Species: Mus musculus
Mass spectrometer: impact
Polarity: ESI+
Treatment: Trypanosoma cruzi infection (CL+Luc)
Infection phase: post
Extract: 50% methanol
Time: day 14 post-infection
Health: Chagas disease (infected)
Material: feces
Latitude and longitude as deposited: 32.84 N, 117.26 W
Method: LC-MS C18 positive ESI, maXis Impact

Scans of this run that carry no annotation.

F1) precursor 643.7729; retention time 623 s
++++ (70-100%): 643.7726. + (0-10%): 117.0965 175.1373 331.2141 351.2257 371.2439 373.2376 375.2387 380.2506 389.2561 402.2618 409.2709 431.2827 433.2783 438.2899 447.2946 460.3017 467.3115 467.8130 489.3249 489.8274 491.3181 505.3359 518.3459 549.3653 563.3756 607.4050 621.4200 640.9322 641.1851 641.4354 641.6841 641.9325.

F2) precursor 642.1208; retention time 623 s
++++ (70-100%): 117.0971 389.2538 433.2785 447.2961 491.3231 505.3340 549.3600 563.3779 621.4167. +++ (30-70%): 175.1375 233.1800 331.2124 373.2419 375.2370 380.2479 402.2617 409.2693 431.2829 438.2908 460.3041 467.3109 489.3252 496.3304 518.3452 607.4022 638.6734 638.9244 640.4113.

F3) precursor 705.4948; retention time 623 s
++++ (70-100%): 117.0969 175.1387 447.2942 505.3372 702.4733. +++ (30-70%): 99.0871 157.1284 186.1285 233.1787 381.2379 389.2534 391.2343 409.2670 410.2577 433.2801 439.2797 467.3082 468.3029 497.3257 526.3442 555.3684 563.3785 621.4213 623.3973 679.4622 681.4479 702.1409 702.8091. ++ (10-30%): 87.0518 115.0814 380.2466 438.2883 449.2727 491.3221 507.3177 565.3566.

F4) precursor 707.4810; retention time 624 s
++++ (70-100%): 707.4813. + (0-10%): 99.0880 117.0967 133.0919 157.1279 175.1382 351.2285 380.2474 381.2399 389.2537 391.2328 409.2670 410.2609 438.2883 439.2814 447.2949 449.2738 467.3097 468.3020 475.3086 496.3307 497.3217 497.8260 505.3355 507.3159 526.3421 526.8418 555.3644 563.3780 565.3563 621.4183 623.3995 679.4630 681.4397.

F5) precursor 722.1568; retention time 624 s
++++ (70-100%): 722.1564. + (0-10%): 99.0862 117.0971 133.0911 151.0897 175.1379 233.1793 313.2033 374.2310 377.2168 380.2475 389.2530 403.2522 409.2690 432.2737 432.7739 435.2593 438.2904 447.2954 461.2946 461.7955 467.3131 490.3150 490.8190 496.3322 505.3357 519.3373 519.8364 548.3571 548.8548 563.3752 577.3765 609.3882 621.4186 667.4270 679.4611.

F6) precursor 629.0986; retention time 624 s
++++ (70-100%): 629.0989. ++ (10-30%): 447.2965. + (0-10%): 117.0972 157.1270 175.1382 186.1303 233.1783 313.2049 331.2126 351.2279 371.2464 380.2506 380.7509 389.2553 390.2575 409.2718 409.7719 429.2863 438.2907 438.7931 448.3006 467.3146 467.8158 496.3356 496.8347 505.3382 506.3420 525.3563 563.3778 564.3849 621.4211 622.4250 627.4151.

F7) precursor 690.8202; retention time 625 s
++++ (70-100%): 688.4691 688.7189 688.9695. +++ (30-70%): 117.0973 687.4675 687.8007 689.2198. ++ (10-30%): 99.0877 115.0821 157.1283 175.1380 233.1805 380.2503 388.2470 389.2549 405.2490 409.2704 433.2778 438.2912 446.2900 447.2966 463.2903 467.3106 475.3094 491.3206 504.3310 505.3375 521.3331 533.3534 563.3809 579.3746 621.4215 637.4160 679.4655 688.1367 688.2265.

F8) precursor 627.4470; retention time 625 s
++++ (70-100%): 389.2555 438.2905 447.2972 505.3385 563.3793 621.4209. +++ (30-70%): 117.0977 175.1381 313.2047 351.2315 371.2429 380.2499 409.2708 467.3125 496.3328 564.3826 622.4244. ++ (10-30%): 157.1092 157.1285 186.1298 233.1792 331.2149 409.7747 429.2868 438.7920 448.2992 467.8157 496.8392 506.3421 525.3533 624.0921 624.4275 624.7648.

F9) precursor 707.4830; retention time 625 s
++++ (70-100%): 707.4830. + (0-10%): 117.0975 157.1282 175.1382 186.1304 333.1905 352.2197 371.2437 380.2476 381.2404 389.2542 391.2329 409.2697 410.2612 438.2929 438.7929 439.2823 439.7811 447.2961 449.2746 467.3116 468.3040 468.8064 496.3344 497.3263 505.3382 507.3211 526.3467 555.3646 563.3812 565.3602 621.4225 679.4636 681.4420.

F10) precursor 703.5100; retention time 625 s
++++ (70-100%): 447.2946 701.4692 701.8037. +++ (30-70%): 99.0876 117.0978 157.1270 175.1385 177.1182 233.1791 381.2400 389.2538 391.2342 409.2737 410.2609 438.2931 439.2817 449.2768 467.3100 468.3037 497.3266 505.3368 526.3466 563.3792 621.4216 623.3994 679.4644 681.4426 699.9746 700.2333. ++ (10-30%): 115.0817 186.1298 313.2025 380.2514 555.3661 564.3839 700.4788.

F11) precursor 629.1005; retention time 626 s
++++ (70-100%): 629.1013. + (0-10%): 99.0867 117.0981 157.1094 175.1390 186.1301 233.1801 313.2036 331.2153 342.2248 351.2308 371.2454 380.2510 380.7513 389.2563 390.2612 409.2722 409.7730 438.2951 438.7926 447.2971 448.2990 467.3126 467.8170 496.3359 505.3389 506.3401 525.3558 525.8582 554.3737 563.3814 564.3834 621.4239 622.4266.

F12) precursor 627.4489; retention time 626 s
++++ (70-100%): 447.2979 505.3397 563.3798 621.4230. +++ (30-70%): 117.0977 175.1397 313.2039 351.2305 380.2512 389.2543 409.2737 438.2925 467.3146. ++ (10-30%): 115.0817 157.1093 157.1284 186.1301 233.1789 331.2130 371.2442 380.7564 390.2592 409.7754 429.2884 438.7949 448.3002 467.8187 496.3338 496.8355 506.3419 525.3597 564.3831 622.4269 624.4293.

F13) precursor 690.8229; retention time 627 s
++++ (70-100%): 688.4689 688.7197. +++ (30-70%): 117.0978 175.1387 447.2969 505.3386 563.3819 621.4225 679.4634 688.9709 689.2240. ++ (10-30%): 115.0819 133.0925 157.1282 233.1812 347.2109 380.2527 388.2486 389.2560 405.2514 409.2716 417.2690 438.2926 446.2898 463.2930 467.3134 475.3110 496.3390 504.3308 521.3365 533.3543 579.3762 637.4175 687.4680 687.8047 688.1314.

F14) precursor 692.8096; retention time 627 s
++++ (70-100%): 692.8094. + (0-10%): 99.0880 115.0819 117.0973 175.1395 233.1801 331.2151 347.2089 371.2470 380.2519 388.2483 389.2548 405.2505 409.2708 417.2696 424.2737 438.2925 446.2917 447.2972 463.2925 467.3123 475.3097 496.3351 504.3323 505.3370 533.3558 562.3724 563.3809 579.3759 621.4233 637.4163 679.4636 689.2242.

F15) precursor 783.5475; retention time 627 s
++++ (70-100%): 783.5463. ++ (10-30%): 117.0976 175.1387 186.1303 380.2517 389.2552 409.2731 438.2925 447.2968 467.3134 496.3347 505.3380 525.3552 525.8564 554.3760 563.3828 583.3984 621.4213 679.4665 737.5075. + (0-10%): 99.0876 157.1109 157.1286 215.1527 233.1810 313.2041 371.2439 409.7742 438.7953 467.8156 496.8369 554.8766 583.9008 612.4199 622.4255 738.5095.

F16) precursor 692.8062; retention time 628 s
++++ (70-100%): 692.8079. + (0-10%): 99.0872 117.0975 133.0920 157.1292 175.1383 186.1296 233.1790 359.2243 380.2505 388.2481 389.2530 405.2498 409.2706 417.2693 438.2922 438.7953 446.2884 446.7904 447.2945 463.2903 467.3123 467.8155 475.3096 475.8129 496.3316 504.3295 505.3370 521.3320 533.3527 563.3783 579.3741 621.4221 637.4174 679.4597 689.2197.

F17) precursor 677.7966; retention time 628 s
++++ (70-100%): 677.7969. + (0-10%): 117.0977 157.1278 175.1396 186.1301 233.1792 361.2215 380.2498 389.2535 395.2570 409.2719 419.2659 424.2758 438.2931 447.2954 453.2936 467.3118 477.3073 482.3180 496.3356 505.3386 511.3389 535.3489 563.3795 593.3865 621.4193 651.4313 674.9467 675.1959 675.4489.

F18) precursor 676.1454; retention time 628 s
++++ (70-100%): 117.0971 175.1381 389.2546 447.2971 505.3366 563.3785 621.4203 673.1232. +++ (30-70%): 99.0865 115.0817 157.1282 186.1289 233.1788 361.2232 395.2572 409.2714 419.2665 424.2767 438.2902 453.2980 467.3130 477.3071 482.3166 496.3354 511.3414 535.3469 593.3881 651.4306 672.7903 673.4613.

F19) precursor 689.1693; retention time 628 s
++++ (70-100%): 117.0970 438.2914 447.2958 505.3360 563.3781 679.4601 687.1297 687.4630. +++ (30-70%): 115.0819 133.0915 157.1277 175.1381 233.1792 313.2019 380.2490 388.2469 389.2534 405.2506 409.2710 417.2684 417.7702 446.2901 463.2903 467.3109 475.3090 496.3299 504.3301 521.3309 525.3547 533.3511 554.3744 562.3723 579.3729 621.4211 637.4163 686.7979.

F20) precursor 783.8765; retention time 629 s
++++ (70-100%): 783.8787. ++ (10-30%): 117.0975 175.1387 389.2532 409.2702 438.2914 447.2958 467.3130 496.3337 525.3555 679.4610 737.5048. + (0-10%): 87.0514 99.0875 157.1284 186.1298 233.1800 313.2016 351.2306 371.2448 380.2505 409.7738 438.7928 467.8149 496.8349 505.3384 525.8571 554.3752 554.8766 563.3770 583.3961 583.9004 612.4175 621.4209 641.4370 738.5096.

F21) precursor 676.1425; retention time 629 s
++++ (70-100%): 117.0971 389.2521 447.2940 505.3358 563.3784. +++ (30-70%): 115.0809 157.1277 175.1377 233.1773 313.2018 361.2213 380.2487 395.2527 409.2687 419.2625 424.2731 438.2909 453.2950 467.3115 477.3039 482.3173 496.3307 511.3374 535.3453 593.3881 621.4192 651.4290 672.7906 673.1226 673.4619.

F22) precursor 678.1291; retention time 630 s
++++ (70-100%): 678.1291. ++ (10-30%): 447.2934. + (0-10%): 117.0969 175.1376 361.2220 366.2330 371.2421 380.2470 389.2533 395.2514 409.2697 419.2642 424.2756 438.2899 453.2945 453.7961 467.3105 477.3029 482.3176 482.8191 496.3324 505.3358 511.3378 511.8398 525.3513 535.3463 540.3590 563.3785 593.3860 621.4197 651.4275 675.1971 675.4437.

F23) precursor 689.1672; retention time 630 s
++++ (70-100%): 117.0968 175.1385 417.2660 447.2949 505.3344 563.3763 679.4606 686.7891 687.1267 687.4611. +++ (30-70%): 99.0872 157.1268 233.1797 313.2017 371.2420 380.2500 388.2472 389.2517 405.2494 409.2698 438.2921 438.7934 446.2871 463.2888 467.3101 475.3089 496.3322 504.3277 521.3329 533.3489 562.3725 621.4150 637.4172.

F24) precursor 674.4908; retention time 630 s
++++ (70-100%): 117.0966 424.2744 447.2949 505.3329 563.3763. +++ (30-70%): 99.0879 157.1279 175.1374 233.1790 361.2221 380.2493 389.2525 395.2545 409.2693 419.2635 438.2905 453.2944 453.7967 467.3127 477.3061 482.3153 511.3352 535.3460 540.3588 593.3871 621.4194 651.4293 672.7886.

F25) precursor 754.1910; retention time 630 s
++++ (70-100%): 117.0968 175.1377 750.8350 751.1713. +++ (30-70%): 99.0870 115.0812 133.0913 157.1269 186.1293 233.1794 389.2547 396.2425 409.2720 425.2686 447.2926 454.2847 505.3375 563.3783 621.4188 653.4071 679.4584 723.4863 737.5035 750.4995 751.5048. ++ (10-30%): 87.0514 363.2017 438.2905 461.2960 467.3070 468.3034 479.2822 512.3240 541.3510 711.4524 751.8328.

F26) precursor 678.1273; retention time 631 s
++++ (70-100%): 678.1277. + (0-10%): 87.0513 117.0969 157.1269 175.1372 313.2010 361.2230 366.2314 380.2461 389.2522 395.2538 409.2689 419.2628 424.2731 431.2816 438.2882 447.2931 453.2929 467.3109 477.3044 482.3138 482.8192 496.3315 505.3346 511.3360 535.3458 540.3552 563.3745 593.3865 621.4161 651.4262 675.4493.

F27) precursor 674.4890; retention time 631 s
++++ (70-100%): 117.0963 389.2533 447.2924 505.3328 563.3754 621.4205. +++ (30-70%): 99.0866 157.1260 175.1373 233.1786 313.2010 361.2227 366.2311 371.2432 380.2483 395.2534 402.2603 409.2710 419.2635 424.2733 431.2814 438.2897 453.2961 453.7956 467.3082 477.3037 482.3142 496.3304 511.3356 525.3505 535.3447 540.3606 593.3851 651.4274.

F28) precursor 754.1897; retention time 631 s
++++ (70-100%): 117.0967 175.1376 750.8356. +++ (30-70%): 87.0509 99.0875 115.0813 133.0912 157.1266 233.1780 389.2544 438.2877 447.2930 454.2848 467.3131 483.3071 505.3326 512.3239 541.3441 563.3763 621.4156 679.4583 711.4479 737.4997 750.4982 751.1675 751.5021. ++ (10-30%): 108.0919 363.1991 380.2492 396.2414 409.2659 479.2894 519.3333 570.3751 595.3679 657.4305.

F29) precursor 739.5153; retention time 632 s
++++ (70-100%): 736.4955. +++ (30-70%): 117.0968 175.1374 736.1578 736.2445 736.8305 737.4985. ++ (10-30%): 99.0867 115.0814 133.0906 157.1268 177.1170 186.1280 233.1793 389.2532 403.2495 409.2705 432.2753 433.2758 438.2895 447.2951 461.2907 467.3064 490.3117 497.3241 505.3368 548.3559 563.3735 607.4042 621.4151 679.4557 725.4666 735.8208 735.9950 736.7526 737.1631.

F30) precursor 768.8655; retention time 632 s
++++ (70-100%): 117.0973 175.1374 447.2899. +++ (30-70%): 99.0863 115.0811 133.0907 157.1278 233.1791 389.2515 505.3288 534.3397 563.3730 621.4135 679.4536 737.4984 755.4749 765.1791 765.5124 765.8428. ++ (10-30%): 87.0501 144.0828 166.0938 177.1177 186.1302 349.1873 380.2494 407.2274 409.2673 418.2558 467.3083 476.2979 476.7996 523.3125 677.4540 680.4615 697.4334.

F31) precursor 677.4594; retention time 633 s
++++ (70-100%): 677.4592. + (0-10%): 99.0869 117.0968 157.1271 175.1376 233.1788 361.2229 366.2331 380.2492 389.2530 395.2539 409.2691 419.2627 424.2737 438.2896 447.2940 453.2944 460.3013 467.3111 477.3036 482.3152 491.3168 496.3307 505.3354 511.3349 525.3533 535.3457 540.3542 563.3781 593.3869 607.4020 621.4204 651.4276.

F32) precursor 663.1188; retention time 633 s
++++ (70-100%): 663.1181. + (0-10%): 117.0974 157.1265 175.1370 233.1770 331.2106 351.2278 373.2388 375.2378 380.2485 389.2517 402.2615 409.2698 431.2833 433.2796 438.2897 447.2930 460.3004 467.3081 489.3233 491.3203 496.3305 505.3342 518.3433 547.3611 549.3615 563.3772 607.4017 621.4163.

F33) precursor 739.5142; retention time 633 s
++++ (70-100%): 117.0972 175.1377 736.4957. +++ (30-70%): 99.0866 115.0812 157.1275 186.1291 233.1784 389.2523 447.2932 461.2930 490.3112 505.3369 519.3380 563.3765 621.4195 679.4582 725.4720 735.8250 735.9974 736.1558 736.2442 737.4993. ++ (10-30%): 87.0513 151.0907 177.1189 380.2473 403.2504 432.2740 435.2575 467.3070 491.3127 609.3851 667.4235 736.7475 736.8293.

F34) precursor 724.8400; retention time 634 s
++++ (70-100%): 721.4851 721.8217. +++ (30-70%): 117.0971 157.1279 175.1379 447.2942 679.4563 722.1559 722.4854. ++ (10-30%): 87.0516 99.0874 115.0815 186.1289 233.1792 389.2526 409.2670 410.2589 419.2638 424.2708 431.2830 438.2894 439.2837 449.2743 468.3007 482.3182 491.3205 497.3203 505.3355 526.3427 555.3655 563.3767 621.4202 681.4362 709.4731 721.1497.

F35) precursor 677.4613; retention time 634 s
++++ (70-100%): 677.4608. + (0-10%): 99.0874 115.0817 117.0973 157.1274 175.1375 186.1291 233.1789 361.2220 380.2502 389.2539 395.2535 409.2701 419.2632 424.2758 431.2828 433.2787 438.2911 447.2939 453.2979 467.3127 477.3047 482.3157 496.3325 505.3367 511.3361 535.3467 540.3599 563.3766 593.3903 607.4026 621.4185 651.4305 665.4463.

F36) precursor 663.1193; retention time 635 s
++++ (70-100%): 663.1200. + (0-10%): 117.0972 175.1381 313.2006 373.2410 375.2388 380.2491 389.2526 402.2616 409.2687 431.2819 431.7851 433.2797 438.2898 447.2945 460.3029 460.8043 467.3106 489.3217 489.8289 491.3188 496.3317 505.3355 518.3453 525.3516 547.3669 549.3617 563.3776 607.4048 621.4183.

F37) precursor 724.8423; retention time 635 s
++++ (70-100%): 117.0975 175.1380 721.4855 721.8233. +++ (30-70%): 87.0513 99.0873 115.0817 157.1273 177.1188 186.1289 233.1786 389.2510 410.2603 439.2814 447.2930 449.2734 468.3010 504.3307 505.3312 526.3467 563.3773 621.4197 623.3968 679.4596 681.4425 721.1475 722.1539 722.4839. ++ (10-30%): 333.1922 391.2328 395.2546 409.2704 446.2862 467.8109 497.3228 525.3505.

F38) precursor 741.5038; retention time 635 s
++++ (70-100%): 741.5035. + (0-10%): 99.0875 115.0823 117.0971 133.0918 151.0911 157.1275 175.1378 186.1299 233.1792 374.2350 380.2472 389.2538 403.2501 409.2703 409.7696 432.2742 438.2891 447.2936 461.2941 461.7959 467.3107 490.3134 490.8173 496.3315 505.3375 519.3366 548.3537 563.3784 577.3792 621.4186 667.4247 679.4592 725.4680 737.5000 738.5062.

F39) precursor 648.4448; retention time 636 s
++++ (70-100%): 648.4451. ++ (10-30%): 447.2951. + (0-10%): 115.0817 117.0974 157.1093 175.1374 186.1289 233.1803 313.2018 331.2115 351.2278 371.2417 380.2499 380.7492 389.2546 409.2722 409.7731 429.2846 438.2910 438.7929 448.2956 467.3115 467.8156 496.3317 496.8334 505.3355 506.3404 525.3556 525.8549 554.3732 563.3781 621.4204 622.4232 628.7625.

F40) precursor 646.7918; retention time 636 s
++++ (70-100%): 447.2940 505.3362 563.3773 621.4203 643.7723. +++ (30-70%): 117.0972 175.1377 331.2113 380.2498 389.2524 409.2707 438.2900 467.3123 496.3333 525.3524 643.4332 644.1058. ++ (10-30%): 99.0863 108.0919 115.0815 157.1284 186.1286 233.1777 313.2029 351.2252 371.2445 409.7693 438.7914 448.2980 467.8139 496.8334 506.3373 554.3744 564.3834 622.4229 644.4400.
